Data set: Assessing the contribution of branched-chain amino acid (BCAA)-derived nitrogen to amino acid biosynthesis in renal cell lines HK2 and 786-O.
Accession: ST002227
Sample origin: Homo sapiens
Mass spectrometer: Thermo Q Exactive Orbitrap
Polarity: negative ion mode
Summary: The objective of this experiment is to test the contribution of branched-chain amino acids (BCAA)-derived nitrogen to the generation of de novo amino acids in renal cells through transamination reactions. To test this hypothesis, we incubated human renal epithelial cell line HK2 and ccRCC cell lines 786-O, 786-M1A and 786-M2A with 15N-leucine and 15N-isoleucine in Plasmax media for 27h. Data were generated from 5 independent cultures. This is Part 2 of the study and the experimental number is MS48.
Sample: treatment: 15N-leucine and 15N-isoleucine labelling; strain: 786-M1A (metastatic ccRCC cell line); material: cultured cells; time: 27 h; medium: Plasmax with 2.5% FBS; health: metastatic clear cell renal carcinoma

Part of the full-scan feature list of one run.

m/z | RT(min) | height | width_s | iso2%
556.784 | 12.60 | 5.4e4 | 10 | -
311.168 | 12.60 | 5.1e4 | 11 | -
121.029 | 12.63 | 7.7e5 | 13 | -
170.996 | 12.63 | 4.8e5 | 88 | -
135.944 | 12.63 | 1.4e5 | 48 | -
271.999 | 12.63 | 9.2e4 | 10 | -
176.950 | 12.63 | 8.0e4 | 8 | -
196.941 | 12.63 | 7.8e4 | 9 | -
222.764 | 12.63 | 5.7e4 | 26 | -
160.949 | 12.63 | 5.1e4 | 14 | -
536.067 | 12.65 | 2.2e5 | 11 | -
125.900 | 12.65 | 2.0e5 | 23 | -
156.005 | 12.65 | 9.0e4 | 10 | -
118.998 | 12.65 | 8.8e4 | 11 | -
178.880 | 12.65 | 5.2e4 | 24 | -
94.993 | 12.67 | 6.7e4 | 5 | -
382.549 | 12.67 | 6.6e4 | 8 | -
403.554 | 12.67 | 5.5e4 | 6 | -
146.024 | 12.69 | 2.2e5 | 312 | -
196.884 | 12.69 | 1.2e5 | 5 | -
219.164 | 12.69 | 8.2e4 | 18 | -
85.012 | 12.69 | 5.4e4 | 10 | -
319.042 | 12.71 | 8.4e4 | 16 | -
196.922 | 12.71 | 6.1e4 | 6 | -
75.008 | 12.71 | 5.6e4 | 13 | -
227.071 | 12.71 | 5.3e4 | 8 | -
138.019 | 12.73 | 6.2e5 | 9 | -
425.079 | 12.73 | 1.2e5 | 11 | -
260.025 | 12.73 | 8.7e4 | 10 | -
110.975 | 12.73 | 8.4e4 | 29 | -
180.882 | 12.73 | 6.7e4 | 6 | -
150.970 | 12.73 | 6.5e4 | 9 | -
593.800 | 12.73 | 5.7e4 | 9 | -
224.762 | 12.73 | 5.1e4 | 25 | -
179.884 | 12.75 | 2.1e5 | 73 | -
180.980 | 12.75 | 1.3e5 | 25 | -
116.934 | 12.75 | 5.2e4 | 29 | -
356.998 | 12.77 | 2.9e5 | 11 | -
281.248 | 12.77 | 6.1e4 | 6 | -
125.900 | 12.79 | 2.1e5 | 11 | -
80.965 | 12.79 | 1.8e5 | 15 | -
98.964 | 12.79 | 1.4e5 | 39 | -
356.988 | 12.79 | 9.7e4 | 10 | -
227.201 | 12.79 | 7.6e4 | 58 | -
149.060 | 12.79 | 7.2e4 | 21 | -
96.981 | 12.79 | 5.0e4 | 13 | -
275.088 | 12.81 | 3.1e5 | 10 | -
276.084 | 12.81 | 1.8e5 | 9 | -
652.799 | 12.81 | 1.3e5 | 43 | -
114.936 | 12.81 | 1.2e5 | 20 | -
176.889 | 12.81 | 1.2e5 | 44 | -
214.070 | 12.81 | 6.3e4 | 14 | -
96.950 | 12.81 | 5.7e4 | 10 | -
94.993 | 12.83 | 7.1e4 | 10 | -
244.170 | 12.83 | 5.5e4 | 23 | -
198.892 | 12.86 | 4.5e5 | 71 | -
130.050 | 12.86 | 1.1e5 | 277 | -
548.804 | 12.86 | 7.2e4 | 10 | -
225.007 | 12.86 | 6.0e4 | 10 | -
96.972 | 12.88 | 3.0e5 | 32 | -
742.065 | 12.88 | 9.2e4 | 13 | -
303.082 | 12.88 | 9.0e4 | 11 | -
155.107 | 12.88 | 7.5e4 | 49 | -
574.795 | 12.88 | 6.1e4 | 9 | -
349.053 | 12.88 | 5.6e4 | 10 | -
668.763 | 12.88 | 5.3e4 | 8 | -
570.786 | 12.90 | 5.9e4 | 18 | -
84.009 | 12.92 | 7.0e5 | 14 | -
125.899 | 12.92 | 1.8e5 | 19 | -
554.822 | 12.92 | 1.5e5 | 39 | -
576.803 | 12.92 | 9.2e4 | 36 | -
414.804 | 12.92 | 7.3e4 | 22 | -
450.827 | 12.92 | 5.4e4 | 14 | -
138.019 | 12.94 | 6.4e5 | 13 | -
103.999 | 12.94 | 5.8e5 | 16 | -
354.837 | 12.94 | 4.2e5 | 37 | -
200.985 | 12.94 | 1.2e5 | 57 | -
207.014 | 12.94 | 1.0e5 | 33 | -
140.966 | 12.94 | 6.6e4 | 16 | -
674.779 | 12.94 | 6.5e4 | 25 | -
296.819 | 12.94 | 6.4e4 | 24 | -
127.897 | 12.96 | 1.2e5 | 82 | -
186.964 | 12.98 | 1.8e5 | 18 | -
456.845 | 12.98 | 1.2e5 | 30 | -
94.993 | 12.98 | 1.0e5 | 9 | -
289.067 | 12.98 | 8.0e4 | 11 | -
332.890 | 12.98 | 7.0e4 | 9 | -
158.943 | 13.00 | 2.2e5 | 179 | -
336.886 | 13.00 | 2.2e5 | 83 | -
403.990 | 13.00 | 8.8e4 | 23 | -
214.832 | 13.00 | 7.8e4 | 38 | -
355.837 | 13.00 | 7.1e4 | 25 | -
402.994 | 13.02 | 4.7e5 | 24 | -
88.988 | 13.02 | 4.0e5 | 14 | -
338.065 | 13.02 | 6.5e4 | 10 | -
282.962 | 13.04 | 4.2e5 | 22 | -
179.019 | 13.04 | 8.3e4 | 14 | -
236.023 | 13.04 | 7.9e4 | 10 | -
334.838 | 13.04 | 6.9e4 | 33 | -
176.943 | 13.04 | 6.4e4 | 4 | -
